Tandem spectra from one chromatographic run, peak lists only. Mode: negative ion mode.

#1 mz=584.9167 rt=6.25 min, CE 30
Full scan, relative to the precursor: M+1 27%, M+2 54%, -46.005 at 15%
ions = [(73.908, 44), (115.920, 100), (148.172, 51), (158.975, 52), (262.081, 44), (299.903, 42), (368.971, 42), (369.997, 48), (552.155, 46), (569.369, 52)]

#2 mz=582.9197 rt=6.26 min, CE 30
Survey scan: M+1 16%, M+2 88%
ions = [(100.933, 55), (115.920, 100), (158.975, 77), (209.988, 31), (277.327, 31), (312.201, 34), (396.428, 28), (410.866, 30), (476.524, 27), (550.299, 29)]

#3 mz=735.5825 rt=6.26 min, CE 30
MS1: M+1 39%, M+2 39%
ions = [(55.013, 51), (77.911, 55), (189.861, 58), (254.190, 53), (314.181, 64), (700.311, 100)]

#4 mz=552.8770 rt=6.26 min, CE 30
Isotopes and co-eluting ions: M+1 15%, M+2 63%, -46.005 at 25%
ions = [(95.075, 7), (210.920, 100), (287.327, 8), (306.229, 7), (385.701, 8), (389.096, 9), (389.285, 8)]

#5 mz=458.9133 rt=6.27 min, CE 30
ions = [(63.967, 10), (210.235, 73), (210.248, 100), (216.968, 12), (290.313, 13), (359.930, 11), (376.199, 12), (455.820, 12)]

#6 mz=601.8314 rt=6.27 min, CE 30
ions = [(61.987, 100), (103.088, 30), (154.184, 35), (238.880, 32), (290.178, 27), (316.954, 32), (430.988, 32), (445.804, 36), (553.230, 35)]

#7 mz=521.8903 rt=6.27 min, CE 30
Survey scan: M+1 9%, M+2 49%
ions = [(61.987, 100), (177.183, 10), (191.247, 9), (211.054, 10), (246.978, 9), (268.281, 10), (299.237, 10), (332.188, 10)]

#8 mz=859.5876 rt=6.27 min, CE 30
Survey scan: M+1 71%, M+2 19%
ions = [(100.933, 56), (115.920, 72), (155.894, 9), (158.975, 47), (211.065, 100), (222.057, 9), (250.262, 11), (405.066, 8), (449.367, 9), (807.031, 10)]

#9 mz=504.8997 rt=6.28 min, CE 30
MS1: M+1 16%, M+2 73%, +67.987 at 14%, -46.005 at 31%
ions = [(80.030, 84), (170.892, 85), (171.976, 81), (249.886, 100), (262.967, 76), (274.325, 87), (311.336, 89)]

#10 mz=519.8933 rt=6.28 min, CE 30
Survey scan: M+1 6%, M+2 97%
ions = [(61.987, 100), (68.077, 6), (209.110, 6), (234.264, 7), (376.092, 7), (424.241, 7), (506.485, 7)]

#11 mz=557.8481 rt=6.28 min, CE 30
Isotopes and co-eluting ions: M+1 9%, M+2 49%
ions = [(61.987, 59), (68.885, 12), (81.115, 11), (124.055, 10), (140.843, 12), (210.905, 10), (211.172, 18), (211.184, 100), (261.760, 13), (475.398, 11)]

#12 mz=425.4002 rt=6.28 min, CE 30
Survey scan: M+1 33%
ions = [(52.959, 6), (59.013, 32), (90.978, 6), (114.988, 6), (155.920, 6), (210.191, 100), (281.045, 6), (292.083, 8), (425.401, 21)]

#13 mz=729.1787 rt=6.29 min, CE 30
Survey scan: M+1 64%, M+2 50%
ions = [(63.056, 6), (91.021, 23), (149.009, 13), (162.117, 5), (165.040, 100), (210.843, 13), (210.855, 56), (223.028, 25), (380.895, 6), (603.902, 6)]

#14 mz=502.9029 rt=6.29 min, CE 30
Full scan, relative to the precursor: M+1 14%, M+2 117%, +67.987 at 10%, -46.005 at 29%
ions = [(98.000, 85), (203.886, 100), (365.683, 97), (483.405, 84)]

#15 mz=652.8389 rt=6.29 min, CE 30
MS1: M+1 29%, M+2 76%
ions = [(65.019, 14), (100.933, 55), (115.920, 100), (158.805, 18), (158.975, 66), (259.015, 16), (328.744, 16), (385.339, 17), (451.933, 15), (461.925, 15)]

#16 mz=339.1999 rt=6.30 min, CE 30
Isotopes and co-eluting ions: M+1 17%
ions = [(75.932, 3), (105.036, 3), (105.906, 3), (108.028, 3), (150.156, 2), (212.790, 14), (339.200, 100)]

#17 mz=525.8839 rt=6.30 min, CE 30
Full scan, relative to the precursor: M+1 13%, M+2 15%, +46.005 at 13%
ions = [(50.028, 19), (61.987, 96), (78.909, 18), (86.042, 17), (90.101, 20), (134.888, 19), (214.187, 100), (295.132, 18), (357.004, 18)]

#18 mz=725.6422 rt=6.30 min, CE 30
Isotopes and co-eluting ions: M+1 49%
ions = [(68.012, 14), (145.057, 14), (190.057, 16), (210.816, 77), (210.829, 100), (214.072, 15), (275.334, 15), (616.567, 17), (637.136, 15)]

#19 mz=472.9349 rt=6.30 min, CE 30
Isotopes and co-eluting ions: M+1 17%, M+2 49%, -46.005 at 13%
ions = [(90.083, 88), (94.094, 85), (183.177, 67), (216.189, 77), (350.157, 100)]

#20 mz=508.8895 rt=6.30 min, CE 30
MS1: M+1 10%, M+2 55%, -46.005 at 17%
ions = [(70.016, 81), (73.991, 86), (140.894, 82), (177.867, 100), (242.836, 92), (341.270, 87), (367.379, 91)]

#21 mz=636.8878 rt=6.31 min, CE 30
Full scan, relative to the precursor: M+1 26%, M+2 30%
ions = [(78.059, 40), (97.974, 44), (102.113, 42), (115.920, 100), (151.922, 42), (158.014, 39), (186.963, 42), (219.244, 45), (398.188, 47), (610.304, 50)]

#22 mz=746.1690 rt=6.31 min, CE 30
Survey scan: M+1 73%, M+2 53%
ions = [(61.987, 100), (87.088, 4), (147.193, 5), (264.847, 4), (336.652, 5), (547.493, 5), (554.869, 4), (715.960, 5)]

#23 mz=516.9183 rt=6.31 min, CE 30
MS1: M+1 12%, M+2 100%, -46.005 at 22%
ions = [(91.098, 11), (123.142, 11), (162.124, 13), (211.140, 19), (211.160, 100), (431.669, 12)]

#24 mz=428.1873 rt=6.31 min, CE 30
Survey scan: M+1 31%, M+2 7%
ions = [(99.925, 100), (100.933, 34), (115.920, 65), (116.927, 32), (120.966, 32), (165.862, 32), (205.105, 34), (235.916, 29), (253.065, 35), (383.190, 78)]

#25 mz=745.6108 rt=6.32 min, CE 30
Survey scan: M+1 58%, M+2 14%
ions = [(54.072, 7), (61.987, 100), (70.884, 6), (71.097, 6), (162.116, 8), (194.052, 5), (233.250, 6), (412.029, 7), (607.607, 6), (699.733, 9)]

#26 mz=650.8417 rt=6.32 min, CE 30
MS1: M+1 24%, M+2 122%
ions = [(100.932, 71), (104.885, 26), (115.920, 100), (158.975, 47), (161.889, 24), (162.128, 30), (298.106, 26), (357.369, 29), (564.744, 24), (608.099, 26)]

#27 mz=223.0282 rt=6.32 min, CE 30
ions = [(71.083, 2), (74.970, 2), (131.829, 2), (170.085, 2), (223.028, 100)]

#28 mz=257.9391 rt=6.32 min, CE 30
ions = [(90.018, 2), (98.025, 3), (128.009, 6), (205.146, 2), (233.064, 2), (257.939, 100)]

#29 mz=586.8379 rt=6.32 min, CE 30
ions = [(72.875, 100), (252.824, 95), (263.111, 87), (367.429, 93)]

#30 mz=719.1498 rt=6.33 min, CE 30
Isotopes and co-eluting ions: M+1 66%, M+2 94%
ions = [(51.056, 83), (136.968, 100), (176.098, 86), (225.787, 87), (279.961, 99), (286.725, 100), (292.763, 90), (472.556, 92), (482.887, 88), (658.502, 98)]

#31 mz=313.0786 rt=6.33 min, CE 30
ions = [(58.070, 3), (74.990, 4), (90.962, 3), (91.021, 100), (118.134, 3), (127.903, 4), (210.241, 7), (210.248, 23), (210.261, 27), (297.048, 3)]

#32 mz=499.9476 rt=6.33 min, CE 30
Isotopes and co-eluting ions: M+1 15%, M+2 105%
ions = [(59.560, 18), (61.987, 100), (74.838, 15), (117.805, 18), (129.211, 18), (214.516, 83), (302.607, 20), (363.937, 18), (377.644, 18)]

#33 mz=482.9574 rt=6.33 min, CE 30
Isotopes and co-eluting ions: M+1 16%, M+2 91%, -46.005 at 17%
ions = [(136.997, 95), (146.143, 95), (147.177, 97), (164.803, 100), (268.314, 88), (343.993, 98)]

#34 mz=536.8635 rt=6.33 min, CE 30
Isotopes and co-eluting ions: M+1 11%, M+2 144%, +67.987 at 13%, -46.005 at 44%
ions = [(61.987, 17), (76.069, 6), (94.061, 7), (112.985, 7), (210.209, 100), (368.113, 6), (384.970, 6), (389.768, 6), (398.213, 6), (471.360, 6)]

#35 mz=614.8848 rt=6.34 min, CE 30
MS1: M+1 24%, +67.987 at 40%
ions = [(62.019, 88), (78.067, 77), (188.915, 80), (372.130, 99), (401.954, 83), (418.026, 78), (445.190, 84), (497.137, 83), (578.228, 86), (596.487, 100)]

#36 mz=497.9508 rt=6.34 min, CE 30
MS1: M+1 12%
ions = [(56.073, 25), (60.046, 20), (61.987, 100), (87.098, 23), (104.073, 25), (113.105, 23), (224.831, 28), (244.051, 25), (277.196, 28), (485.962, 30)]

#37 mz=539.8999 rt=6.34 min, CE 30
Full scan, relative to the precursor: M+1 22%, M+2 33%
ions = [(61.987, 100), (62.035, 33), (130.145, 33), (261.188, 32)]

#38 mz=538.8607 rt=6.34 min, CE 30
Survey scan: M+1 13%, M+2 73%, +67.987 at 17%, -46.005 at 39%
ions = [(61.987, 92), (64.036, 72), (74.015, 73), (78.918, 100), (92.992, 88), (101.133, 84), (166.134, 75), (201.190, 82), (394.184, 92), (456.350, 100)]

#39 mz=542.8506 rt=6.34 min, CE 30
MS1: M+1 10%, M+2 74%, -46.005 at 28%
ions = [(62.940, 71), (86.939, 69), (102.083, 90), (108.069, 80), (117.971, 69), (187.227, 100), (192.170, 74), (262.916, 77), (424.693, 76), (495.526, 91)]

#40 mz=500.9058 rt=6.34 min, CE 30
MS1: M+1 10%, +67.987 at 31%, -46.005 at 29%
ions = [(51.960, 82), (69.094, 72), (101.110, 85), (105.107, 95), (219.022, 96), (367.065, 91), (429.978, 96), (470.692, 85), (478.863, 100)]

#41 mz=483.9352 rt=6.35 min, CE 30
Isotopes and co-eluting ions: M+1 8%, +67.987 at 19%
ions = [(58.023, 17), (61.987, 100), (122.969, 17), (363.208, 15), (393.135, 17)]

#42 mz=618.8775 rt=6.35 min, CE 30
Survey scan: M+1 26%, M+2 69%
ions = [(100.933, 25), (115.920, 35), (158.975, 19), (207.091, 11), (210.243, 100), (210.256, 50), (233.812, 10), (314.329, 11), (425.074, 10), (474.516, 11)]

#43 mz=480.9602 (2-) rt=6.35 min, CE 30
ions = [(76.668, 18), (84.383, 17), (170.588, 19), (213.044, 100), (213.062, 19), (270.738, 17), (302.593, 36), (328.254, 20), (461.833, 19), (859.242, 19)]

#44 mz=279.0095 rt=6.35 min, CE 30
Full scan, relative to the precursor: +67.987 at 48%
ions = [(51.737, 6), (98.046, 8), (124.286, 6), (125.409, 6), (128.009, 100), (135.338, 6), (190.184, 6), (196.388, 6), (214.515, 21), (214.527, 11)]

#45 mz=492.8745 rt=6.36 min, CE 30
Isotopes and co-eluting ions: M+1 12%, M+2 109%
ions = [(82.092, 100), (96.070, 94), (110.908, 96), (171.111, 97), (247.751, 89), (276.074, 89)]

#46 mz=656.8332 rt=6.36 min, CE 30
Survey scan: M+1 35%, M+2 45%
ions = [(88.104, 47), (100.933, 70), (114.014, 39), (115.920, 100), (158.975, 68), (195.029, 40), (211.064, 39), (214.251, 40), (348.335, 44), (439.764, 44)]

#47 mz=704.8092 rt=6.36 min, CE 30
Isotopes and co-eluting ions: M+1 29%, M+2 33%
ions = [(100.933, 23), (115.920, 34), (158.974, 24), (210.954, 100), (210.967, 83), (337.870, 20), (378.325, 18), (430.104, 17), (478.909, 20), (584.485, 19)]

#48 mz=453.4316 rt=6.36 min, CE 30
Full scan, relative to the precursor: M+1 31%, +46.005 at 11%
ions = [(59.013, 100), (61.987, 32), (71.077, 26), (137.145, 26), (141.013, 27), (172.796, 25), (203.912, 25), (348.411, 26), (453.431, 56)]

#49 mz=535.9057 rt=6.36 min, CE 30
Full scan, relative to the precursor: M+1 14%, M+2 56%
ions = [(61.987, 100), (88.017, 11), (146.884, 12), (231.222, 12), (254.986, 11), (354.331, 11), (386.777, 12), (461.213, 13), (469.516, 10), (512.452, 12)]

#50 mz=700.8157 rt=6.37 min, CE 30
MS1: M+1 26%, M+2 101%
ions = [(77.053, 20), (100.932, 98), (115.920, 100), (158.975, 59), (170.882, 23), (315.843, 21), (519.297, 19), (681.604, 20)]

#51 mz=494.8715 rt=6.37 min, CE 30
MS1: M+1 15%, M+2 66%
ions = [(67.063, 78), (109.075, 88), (120.154, 84), (162.127, 100), (230.123, 89), (297.240, 87), (327.711, 86)]

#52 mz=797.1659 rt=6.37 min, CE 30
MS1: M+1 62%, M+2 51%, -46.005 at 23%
ions = [(68.995, 25), (111.152, 15), (112.984, 69), (211.889, 100), (211.902, 29), (274.172, 15), (465.287, 15), (794.659, 15)]

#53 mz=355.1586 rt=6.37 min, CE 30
ions = [(59.013, 13), (65.078, 13), (99.925, 28), (116.927, 67), (162.127, 17), (210.249, 13), (248.970, 15), (293.158, 14), (297.768, 15), (355.158, 100)]

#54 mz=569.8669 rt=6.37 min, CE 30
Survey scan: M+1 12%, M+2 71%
ions = [(61.987, 47), (66.056, 7), (85.915, 6), (191.794, 7), (210.223, 17), (210.236, 100), (252.812, 7), (375.269, 8), (435.747, 7), (437.193, 8)]

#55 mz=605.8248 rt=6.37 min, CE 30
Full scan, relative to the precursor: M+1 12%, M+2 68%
ions = [(61.987, 100), (90.000, 15), (193.868, 14), (369.299, 17), (516.469, 17)]

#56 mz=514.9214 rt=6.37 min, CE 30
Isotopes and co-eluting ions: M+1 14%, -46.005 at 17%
ions = [(51.087, 9), (52.397, 10), (73.022, 9), (92.500, 10), (105.623, 10), (154.740, 9), (172.517, 9), (210.566, 100), (210.578, 24), (302.602, 33)]

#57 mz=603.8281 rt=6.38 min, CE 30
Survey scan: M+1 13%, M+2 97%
ions = [(61.987, 100), (69.055, 25), (70.046, 27), (149.809, 25), (210.202, 26), (310.169, 28), (385.434, 28), (406.828, 28), (468.821, 30), (515.411, 29)]

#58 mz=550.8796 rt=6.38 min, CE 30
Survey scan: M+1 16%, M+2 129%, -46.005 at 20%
ions = [(57.941, 6), (92.978, 7), (146.127, 6), (158.975, 9), (210.176, 100), (325.346, 7), (398.187, 6), (412.412, 6)]

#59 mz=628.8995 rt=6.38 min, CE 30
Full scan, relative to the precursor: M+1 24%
ions = [(96.032, 40), (100.933, 47), (106.998, 34), (115.026, 39), (115.920, 100), (271.956, 35), (281.264, 41), (298.842, 38), (326.959, 42), (529.745, 37)]

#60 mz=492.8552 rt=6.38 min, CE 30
ions = [(97.119, 94), (172.996, 89), (369.394, 90), (381.140, 96), (460.787, 100)]

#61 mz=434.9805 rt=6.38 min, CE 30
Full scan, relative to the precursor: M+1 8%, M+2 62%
ions = [(130.937, 94), (147.087, 94), (205.231, 89), (256.791, 100)]

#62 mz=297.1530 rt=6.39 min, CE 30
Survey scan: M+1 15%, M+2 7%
ions = [(54.945, 2), (149.008, 2), (169.212, 2), (241.270, 2), (264.984, 3), (281.016, 3), (297.153, 100)]

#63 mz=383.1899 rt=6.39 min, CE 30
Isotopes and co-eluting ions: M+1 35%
ions = [(59.013, 16), (99.925, 29), (115.919, 16), (116.928, 60), (182.187, 10), (187.931, 9), (219.194, 10), (351.233, 11), (361.143, 9), (383.190, 100)]

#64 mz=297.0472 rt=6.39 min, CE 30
ions = [(56.061, 10), (70.019, 9), (149.008, 9), (170.165, 9), (171.994, 9), (202.026, 9), (212.872, 46), (212.885, 24), (281.017, 22), (297.047, 100)]

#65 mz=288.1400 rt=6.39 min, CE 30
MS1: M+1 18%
ions = [(58.973, 11), (63.024, 9), (99.925, 14), (202.030, 18), (245.085, 100), (259.129, 11)]

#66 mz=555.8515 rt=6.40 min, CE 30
ions = [(59.943, 9), (61.987, 100), (104.143, 10), (129.077, 10), (140.093, 10), (194.181, 13), (247.280, 10), (451.998, 12)]

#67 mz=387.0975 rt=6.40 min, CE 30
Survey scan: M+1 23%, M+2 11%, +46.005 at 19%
ions = [(73.769, 34), (85.284, 37), (92.131, 36), (124.838, 36), (214.515, 100), (214.527, 92), (302.596, 64)]

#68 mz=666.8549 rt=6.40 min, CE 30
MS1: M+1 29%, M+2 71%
ions = [(95.000, 9), (100.933, 45), (115.920, 100), (158.975, 37), (193.908, 10), (213.903, 8), (282.188, 9), (307.937, 10), (396.321, 8)]

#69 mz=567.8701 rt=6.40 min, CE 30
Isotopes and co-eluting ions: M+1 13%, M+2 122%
ions = [(61.987, 100), (101.131, 11), (162.120, 10), (163.114, 10), (167.008, 11), (214.081, 11), (249.064, 10), (253.111, 13), (276.244, 10), (428.272, 11)]

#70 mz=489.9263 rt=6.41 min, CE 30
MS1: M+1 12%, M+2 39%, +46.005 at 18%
ions = [(61.987, 30), (95.876, 8), (125.082, 7), (162.120, 8), (210.855, 15), (210.867, 100), (217.979, 8), (328.389, 8), (356.106, 9)]

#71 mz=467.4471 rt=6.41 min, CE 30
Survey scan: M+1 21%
ions = [(59.013, 78), (61.987, 42), (74.029, 36), (84.929, 32), (146.838, 31), (221.755, 32), (229.186, 35), (423.423, 38), (437.435, 42), (467.447, 100)]

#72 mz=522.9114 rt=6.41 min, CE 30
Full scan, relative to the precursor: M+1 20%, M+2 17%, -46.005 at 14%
ions = [(61.987, 100), (64.083, 71), (71.056, 49), (134.009, 62), (206.186, 57), (248.957, 59), (292.272, 56), (306.856, 51), (381.137, 60)]

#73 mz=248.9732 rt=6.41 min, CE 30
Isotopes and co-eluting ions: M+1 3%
ions = [(248.898, 1), (248.944, 1), (248.949, 1), (248.973, 100), (249.004, 1)]

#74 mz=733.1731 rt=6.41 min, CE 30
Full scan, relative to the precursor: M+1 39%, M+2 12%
ions = [(60.950, 51), (80.088, 45), (109.095, 48), (165.040, 53), (204.059, 52), (209.053, 48), (699.233, 100)]

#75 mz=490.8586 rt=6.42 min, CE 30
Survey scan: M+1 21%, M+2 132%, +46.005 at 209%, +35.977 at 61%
ions = [(77.040, 97), (79.042, 87), (96.084, 97), (100.853, 91), (104.035, 94), (152.182, 93), (177.987, 96), (312.084, 100)]

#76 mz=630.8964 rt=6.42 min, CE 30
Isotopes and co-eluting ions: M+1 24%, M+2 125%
ions = [(62.003, 26), (100.933, 93), (115.920, 100), (119.907, 25), (158.975, 74), (162.102, 27), (300.695, 30), (399.133, 29)]

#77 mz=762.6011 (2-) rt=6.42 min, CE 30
ions = [(138.091, 14), (199.000, 15), (205.533, 14), (210.277, 100), (210.290, 99), (223.801, 13), (302.602, 56), (419.725, 15), (461.170, 15), (924.885, 16)]

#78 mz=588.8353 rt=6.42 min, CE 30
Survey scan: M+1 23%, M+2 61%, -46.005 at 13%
ions = [(61.987, 100), (106.085, 81), (126.953, 93), (228.093, 83), (319.013, 85), (358.779, 82), (403.490, 82), (429.045, 91), (445.448, 80), (478.334, 88)]

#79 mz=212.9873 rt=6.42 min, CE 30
ions = [(67.040, 6), (96.127, 6), (101.120, 6), (112.984, 24), (118.923, 15), (128.009, 100), (162.101, 8), (163.806, 7), (168.989, 64), (169.123, 6)]

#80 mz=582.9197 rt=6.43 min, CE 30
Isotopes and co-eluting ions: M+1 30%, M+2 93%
ions = [(54.073, 64), (74.951, 74), (100.933, 100), (115.920, 81), (241.723, 69), (273.874, 69), (274.188, 76), (344.321, 90), (478.383, 77), (500.410, 86)]

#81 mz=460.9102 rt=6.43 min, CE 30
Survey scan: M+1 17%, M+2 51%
ions = [(181.992, 70), (194.929, 98), (213.815, 100), (239.193, 79), (427.014, 88)]

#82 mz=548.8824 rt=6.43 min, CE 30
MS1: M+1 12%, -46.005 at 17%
ions = [(59.057, 85), (65.024, 79), (122.105, 87), (144.947, 85), (146.946, 84), (315.273, 96), (326.946, 100)]

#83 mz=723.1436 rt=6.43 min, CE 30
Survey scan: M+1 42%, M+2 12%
ions = [(128.140, 72), (198.994, 75), (312.116, 100), (314.675, 71), (437.475, 79), (455.682, 89), (599.570, 91)]

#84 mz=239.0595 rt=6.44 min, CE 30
ions = [(91.021, 6), (223.028, 100)]

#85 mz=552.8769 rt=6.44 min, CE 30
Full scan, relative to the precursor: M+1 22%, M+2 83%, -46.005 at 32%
ions = [(85.079, 84), (137.103, 85), (270.890, 87), (308.197, 84), (324.654, 90), (381.164, 100), (417.210, 96), (440.216, 85), (448.277, 79), (480.681, 100)]

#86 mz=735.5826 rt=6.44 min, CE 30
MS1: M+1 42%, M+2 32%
ions = [(98.131, 57), (262.158, 64), (391.076, 72), (619.279, 57), (700.241, 100)]

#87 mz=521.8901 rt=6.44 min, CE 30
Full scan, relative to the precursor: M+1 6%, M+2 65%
ions = [(61.987, 100), (79.074, 8), (119.938, 10), (279.994, 9), (475.315, 9)]

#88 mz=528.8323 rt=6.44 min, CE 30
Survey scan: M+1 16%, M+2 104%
ions = [(74.084, 18), (74.906, 18), (211.197, 93), (211.210, 100), (336.749, 22), (360.149, 23), (379.678, 21)]

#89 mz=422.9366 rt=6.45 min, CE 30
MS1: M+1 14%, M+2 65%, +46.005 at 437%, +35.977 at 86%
ions = [(55.040, 42), (159.030, 47), (162.125, 46), (214.787, 100), (214.799, 98), (298.008, 47), (387.661, 50)]

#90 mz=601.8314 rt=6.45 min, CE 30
ions = [(61.987, 87), (68.033, 29), (70.951, 32), (171.902, 37), (181.015, 35), (210.219, 62), (210.243, 100), (344.802, 33), (349.742, 38), (594.140, 43)]

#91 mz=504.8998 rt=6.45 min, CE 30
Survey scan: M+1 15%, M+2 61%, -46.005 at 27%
ions = [(71.935, 100), (119.141, 94), (172.082, 96), (198.105, 88), (226.833, 89)]

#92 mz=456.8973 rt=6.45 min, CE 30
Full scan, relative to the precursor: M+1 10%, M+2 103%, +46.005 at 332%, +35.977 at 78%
ions = [(53.986, 13), (62.086, 12), (103.870, 11), (128.997, 12), (211.061, 38), (211.074, 100), (238.261, 12), (322.737, 12), (365.702, 14), (383.738, 13)]

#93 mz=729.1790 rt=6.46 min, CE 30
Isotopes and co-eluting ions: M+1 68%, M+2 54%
ions = [(74.990, 3), (91.021, 28), (149.009, 14), (165.040, 100), (210.853, 9), (223.028, 31), (239.060, 2), (297.048, 3)]

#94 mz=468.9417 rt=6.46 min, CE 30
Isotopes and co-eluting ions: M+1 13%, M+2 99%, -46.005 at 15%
ions = [(53.016, 9), (78.006, 8), (150.180, 8), (210.864, 100), (308.084, 8), (412.416, 8)]

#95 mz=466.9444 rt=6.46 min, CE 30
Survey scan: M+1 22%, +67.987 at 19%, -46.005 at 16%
ions = [(53.068, 14), (59.013, 24), (153.053, 13), (197.998, 13), (211.174, 43), (211.186, 100), (247.867, 13), (252.767, 14), (323.322, 16), (423.422, 22)]

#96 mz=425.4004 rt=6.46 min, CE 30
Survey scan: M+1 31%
ions = [(59.013, 73), (79.115, 13), (162.092, 12), (210.815, 19), (210.824, 100), (210.837, 43), (314.129, 12), (347.341, 15), (395.390, 22), (425.400, 50)]

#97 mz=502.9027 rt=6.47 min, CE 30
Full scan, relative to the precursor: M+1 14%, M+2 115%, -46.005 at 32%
ions = [(212.084, 16), (212.095, 100), (241.897, 12), (434.027, 16), (498.287, 15)]

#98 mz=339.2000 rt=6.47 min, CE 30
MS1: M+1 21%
ions = [(59.992, 3), (61.991, 2), (74.988, 2), (79.062, 2), (227.996, 3), (282.041, 2), (339.200, 100)]

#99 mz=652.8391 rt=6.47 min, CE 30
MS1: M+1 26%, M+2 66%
ions = [(85.873, 17), (100.933, 84), (115.920, 100), (147.168, 21), (158.975, 58), (296.214, 19)]

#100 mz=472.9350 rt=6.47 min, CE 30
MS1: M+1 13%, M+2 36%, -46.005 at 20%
ions = [(62.905, 33), (105.013, 33), (130.167, 32), (162.086, 43), (212.782, 100), (212.794, 55), (225.209, 27), (230.874, 33), (403.682, 27)]

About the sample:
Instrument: Thermo Q Exactive HF-X Orbitrap
Study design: Lipidomics of plasma lipoprotein fractions separated by size exclusion chromatography from transgenic mice carrying human PNPLA3 I148M or wild-type PNPLA3. The aim is to compare triglyceride abundance across VLDL fractions to assess VLDL secretion differences.
Method: reversed phase C30, polarity switching
Run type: pooled QC
This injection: material: Blood (plasma); chromatography: Reversed phase; Thermo Accucore C30 (150 x 2.1 mm, 2.6 µm); sample source: Plasma VLDL Fraction
Study: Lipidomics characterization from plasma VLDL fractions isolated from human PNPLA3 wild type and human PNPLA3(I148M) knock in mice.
